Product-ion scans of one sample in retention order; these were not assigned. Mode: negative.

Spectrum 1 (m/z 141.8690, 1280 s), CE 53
Vs [>50%]: 74.907; 74.912; 113.133; 130.163

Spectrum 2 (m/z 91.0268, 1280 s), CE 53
Vs [>50%]: 60.727; 66.526; 67.975; 83.192; 86.709; 88.155

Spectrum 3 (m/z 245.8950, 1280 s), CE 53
Vs [>50%]: 61.988 | W [<4%]: 91.992; 240.948

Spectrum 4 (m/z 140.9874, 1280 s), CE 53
Vs [>50%]: 63.866; 67.236; 69.009; 78.554

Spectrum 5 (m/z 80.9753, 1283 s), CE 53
Vs [>50%]: 55.066; 58.020; 58.046; 61.032; 65.886; 69.008; 71.094; 73.033; 75.061; 75.939; 77.000; 79.024

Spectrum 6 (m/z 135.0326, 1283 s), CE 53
Vs [>50%]: 92.026 | S [15-50%]: 65.015; 66.010; 89.026; 135.033 | M [4-15%]: 65.925; 78.019; 106.030; 117.052

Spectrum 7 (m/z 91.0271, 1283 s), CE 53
Vs [>50%]: 63.070; 65.537; 66.974; 87.110

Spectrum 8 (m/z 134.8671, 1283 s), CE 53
Vs [>50%]: 92.026; 134.867 | S [15-50%]: 65.015; 89.025 | M [4-15%]: 66.010

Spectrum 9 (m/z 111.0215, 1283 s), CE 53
Vs [>50%]: 50.802; 78.960; 81.018; 83.170; 89.509; 92.402

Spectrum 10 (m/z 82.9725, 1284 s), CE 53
Vs [>50%]: 54.583; 67.371

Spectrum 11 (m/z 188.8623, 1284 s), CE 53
Vs [>50%]: 61.988 | S [15-50%]: 91.992; 97.006; 124.892; 142.870; 146.182

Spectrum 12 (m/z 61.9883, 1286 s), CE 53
Vs [>50%]: 61.988

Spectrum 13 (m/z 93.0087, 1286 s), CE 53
Vs [>50%]: 50.394; 51.504; 65.015; 68.470; 70.444; 76.658; 79.172; 86.324; 93.010

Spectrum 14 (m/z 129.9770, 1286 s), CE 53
Vs [>50%]: 61.988 | M [4-15%]: 91.990

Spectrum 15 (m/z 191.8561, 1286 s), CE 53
Vs [>50%]: 61.988 | S [15-50%]: 145.864; 163.874 | M [4-15%]: 66.996; 91.990; 163.939; 182.124

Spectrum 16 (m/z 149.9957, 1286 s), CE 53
Vs [>50%]: 52.657; 56.270; 84.471; 99.363

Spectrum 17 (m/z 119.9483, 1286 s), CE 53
Vs [>50%]: 61.988 | M [4-15%]: 82.311; 91.011; 91.992 | W [<4%]: 54.485; 65.352

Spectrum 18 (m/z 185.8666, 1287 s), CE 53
Vs [>50%]: 61.988; 139.874 | S [15-50%]: 57.976; 157.885 | M [4-15%]: 52.060; 58.911; 81.908

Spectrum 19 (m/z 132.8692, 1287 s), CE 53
Vs [>50%]: 68.996; 132.869 | S [15-50%]: 64.555; 71.014; 87.318; 111.612 | M [4-15%]: 54.771; 58.663; 74.656; 90.714; 96.624; 111.639

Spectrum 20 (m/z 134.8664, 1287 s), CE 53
Vs [>50%]: 92.026; 134.867 | S [15-50%]: 65.015; 89.025; 91.990 | M [4-15%]: 66.010

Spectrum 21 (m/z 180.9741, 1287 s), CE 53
Vs [>50%]: 50.032; 56.736; 71.526; 73.774; 87.270; 91.993; 92.351; 92.921; 125.382

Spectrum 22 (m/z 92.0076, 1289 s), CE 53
Vs [>50%]: 50.787; 58.950; 65.747; 73.879; 79.116

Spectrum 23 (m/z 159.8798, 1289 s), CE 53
Vs [>50%]: 61.988; 141.869; 159.880 | S [15-50%]: 91.992; 102.970; 132.823

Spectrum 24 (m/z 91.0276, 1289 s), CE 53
Vs [>50%]: 51.324; 60.135; 62.052

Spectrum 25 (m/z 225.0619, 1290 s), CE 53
Vs [>50%]: 61.988; 87.926; 91.990; 104.929

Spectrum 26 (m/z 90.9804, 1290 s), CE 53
Vs [>50%]: 54.787; 80.253

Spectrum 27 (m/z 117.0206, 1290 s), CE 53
Vs [>50%]: 73.030 | S [15-50%]: 71.726; 74.040; 91.990 | M [4-15%]: 54.274; 55.455

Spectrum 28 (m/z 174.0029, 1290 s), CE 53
Vs [>50%]: 61.988 | M [4-15%]: 55.054; 66.985; 91.990; 120.029; 128.036; 137.851

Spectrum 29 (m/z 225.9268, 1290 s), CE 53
Vs [>50%]: 61.988 | S [15-50%]: 91.990 | M [4-15%]: 95.004; 196.065

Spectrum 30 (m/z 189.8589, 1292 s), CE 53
Vs [>50%]: 61.988; 143.866 | S [15-50%]: 161.877 | M [4-15%]: 189.859

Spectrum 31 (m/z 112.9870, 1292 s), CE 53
Vs [>50%]: 68.996 | W [<4%]: 112.987

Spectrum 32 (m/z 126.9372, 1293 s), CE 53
Vs [>50%]: 82.947 | S [15-50%]: 91.992 | M [4-15%]: 76.274; 77.397; 79.586

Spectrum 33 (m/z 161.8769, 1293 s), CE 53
Vs [>50%]: 143.867; 161.878 | S [15-50%]: 80.089; 91.990

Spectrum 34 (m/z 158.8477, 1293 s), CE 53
Vs [>50%]: 158.849 | S [15-50%]: 54.535; 55.805; 60.849; 73.915; 77.140; 79.372; 114.886

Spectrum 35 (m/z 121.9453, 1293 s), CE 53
Vs [>50%]: 61.988 | S [15-50%]: 52.703; 85.424; 94.031; 99.834 | M [4-15%]: 55.816; 71.296

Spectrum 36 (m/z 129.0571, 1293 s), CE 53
Vs [>50%]: 84.944 | S [15-50%]: 50.334; 51.440; 53.658; 60.533; 68.380; 71.177; 79.104; 82.231; 91.987

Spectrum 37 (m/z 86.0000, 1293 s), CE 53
Vs [>50%]: 86.000 | S [15-50%]: 51.575; 51.609; 53.458; 63.874; 66.742; 70.123; 80.709

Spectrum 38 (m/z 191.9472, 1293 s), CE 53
Vs [>50%]: 61.988 | S [15-50%]: 145.863; 163.874 | M [4-15%]: 55.992; 56.973; 157.136; 164.896

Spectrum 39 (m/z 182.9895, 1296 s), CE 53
Vs [>50%]: 68.996 | S [15-50%]: 112.987

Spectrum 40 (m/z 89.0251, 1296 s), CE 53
Vs [>50%]: 89.025 | W [<4%]: 70.975; 71.014; 82.976

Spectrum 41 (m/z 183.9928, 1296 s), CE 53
Vs [>50%]: 68.996; 69.999 | S [15-50%]: 57.976; 113.991 | M [4-15%]: 80.033

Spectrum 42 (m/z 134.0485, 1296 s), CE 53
Vs [>50%]: 107.037; 134.049 | S [15-50%]: 58.936; 85.103; 91.991

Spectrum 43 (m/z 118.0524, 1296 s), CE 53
Vs [>50%]: 72.009; 74.025; 91.992; 113.901

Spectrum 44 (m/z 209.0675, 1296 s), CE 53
Vs [>50%]: 61.988 | S [15-50%]: 87.916; 94.920; 97.933

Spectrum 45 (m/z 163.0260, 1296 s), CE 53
Vs [>50%]: 61.988 | S [15-50%]: 50.273; 52.650; 56.389; 71.497; 93.921; 101.277

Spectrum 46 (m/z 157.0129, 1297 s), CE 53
Vs [>50%]: 89.025; 91.991 | S [15-50%]: 55.447; 60.857; 64.268; 122.448; 134.259

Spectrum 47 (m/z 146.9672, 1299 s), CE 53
Vs [>50%]: 61.988

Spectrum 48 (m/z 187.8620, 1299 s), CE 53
Vs [>50%]: 61.988; 141.869 | S [15-50%]: 159.880 | M [4-15%]: 187.863

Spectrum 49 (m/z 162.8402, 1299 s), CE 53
Vs [>50%]: 162.841 | M [4-15%]: 61.988; 91.993 | W [<4%]: 104.963

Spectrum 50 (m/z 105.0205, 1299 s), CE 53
Vs [>50%]: 59.014 | S [15-50%]: 86.506; 91.992 | M [4-15%]: 50.719; 59.242; 67.117; 69.247

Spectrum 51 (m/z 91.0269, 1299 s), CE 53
Vs [>50%]: 51.235; 55.463; 58.376; 65.140

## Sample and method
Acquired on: Thermo Q Exactive Orbitrap
Sample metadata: run type: pooled QC; chromatography: HILIC; Merck SeQuant ZIC-HILIC (150 x 2.1 mm, 5 µm); sample source: Quality Control; material: Duodenum; treatment group: Quality Control
Dataset: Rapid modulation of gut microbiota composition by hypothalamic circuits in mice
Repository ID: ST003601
